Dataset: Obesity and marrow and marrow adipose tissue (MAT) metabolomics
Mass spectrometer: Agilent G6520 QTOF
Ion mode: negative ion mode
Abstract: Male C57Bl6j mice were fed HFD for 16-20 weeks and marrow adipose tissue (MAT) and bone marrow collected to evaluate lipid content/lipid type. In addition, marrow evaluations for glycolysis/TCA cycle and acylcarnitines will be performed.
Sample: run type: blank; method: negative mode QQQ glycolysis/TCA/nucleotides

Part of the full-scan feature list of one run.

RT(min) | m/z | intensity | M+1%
32.53 | 329.094 | 4.8e2 | -
32.53 | 472.250 | 3.7e2 | -
32.55 | 265.150 | 3.6e2 | -
32.56 | 198.953 | 6.2e2 | -
32.58 | 294.894 | 4.3e2 | -
32.58 | 585.345 | 3.9e2 | -
32.60 | 346.879 | 7.4e2 | -
32.60 | 380.975 | 4.6e2 | -
32.61 | 209.935 | 7.6e2 | -
32.61 | 176.045 | 7.6e2 | -
32.61 | 335.906 | 3.8e2 | -
32.61 | 337.902 | 3.7e2 | -
32.61 | 488.275 | 3.4e2 | -
32.65 | 388.137 | 3.3e2 | -
32.68 | 248.045 | 7.2e2 | -
32.68 | 380.981 | 3.6e2 | -
32.69 | 635.359 | 3.6e2 | -
32.71 | 289.910 | 7.4e2 | -
32.71 | 173.958 | 6.7e2 | -
32.71 | 325.185 | 5.2e2 | -
32.71 | 529.294 | 4.2e2 | -
32.71 | 513.300 | 3.9e2 | -
32.71 | 341.034 | 3.9e2 | -
32.74 | 241.218 | 5.8e2 | -
32.74 | 515.286 | 4.4e2 | -
32.76 | 352.861 | 4.7e2 | -
32.78 | 365.890 | 5.5e2 | -
32.78 | 314.908 | 4.4e2 | -
32.81 | 345.092 | 4.9e2 | -
32.81 | 294.893 | 3.4e2 | -
32.83 | 168.989 | 7.5e2 | -
32.83 | 489.279 | 6.7e2 | -
32.83 | 116.072 | 5.8e2 | -
32.83 | 257.930 | 5.6e2 | -
32.83 | 329.095 | 5.0e2 | -
32.84 | 199.805 | 6.2e2 | -
32.84 | 253.019 | 4.4e2 | -
32.86 | 402.997 | 4.6e2 | -
32.89 | 174.955 | 5.5e2 | -
32.91 | 348.878 | 4.5e2 | -
